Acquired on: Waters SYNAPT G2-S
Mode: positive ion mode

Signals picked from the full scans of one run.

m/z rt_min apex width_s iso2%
237.1626 4.24 6.7e2 57 -
128.0624 4.24 6.2e2 95 -
183.1163 4.24 5.5e2 45 -
210.1588 4.24 5.2e2 49 -
157.1016 4.24 5.0e2 123 -
293.2262 4.24 5.0e2 24 -
595.2128 4.24 4.4e2 20 -
439.1945 4.24 4.1e2 32 -
227.1428 4.30 1.2e3 25 -
782.5566 4.30 9.4e2 29 -
804.2410 4.30 8.1e2 99 -
116.1074 4.30 7.8e2 32 -
348.3255 4.30 7.5e2 132 -
369.3824 4.30 6.3e2 266 -
213.1644 4.30 6.1e2 25 -
227.1846 4.30 5.9e2 82 -
351.0976 4.30 5.9e2 99 -
165.0696 4.30 5.4e2 40 -
666.1396 4.30 4.9e2 54 -
109.1017 4.30 3.7e2 77 -
634.1916 4.30 3.3e2 20 -
115.0551 4.30 3.1e2 37 -
837.2338 4.38 8.9e2 103 -
285.3332 4.38 7.7e2 82 -
837.5494 4.38 6.9e2 49 -
176.0047 4.38 6.1e2 29 -
375.3466 4.38 6.0e2 29 -
603.2954 4.38 5.6e2 42 -
142.0353 4.38 5.1e2 66 -
349.1828 4.38 5.0e2 117 -
219.0364 4.38 4.3e2 25 -
427.3878 4.38 3.9e2 45 -
120.0193 4.44 1.2e3 33 -
227.1806 4.44 8.3e2 62 -
629.3098 4.44 7.5e2 37 -
135.0669 4.44 6.9e2 25 -
185.1317 4.44 6.0e2 45 -
417.0330 4.44 5.6e2 110 -
152.0626 4.44 5.6e2 33 -
173.1324 4.44 4.4e2 20 -
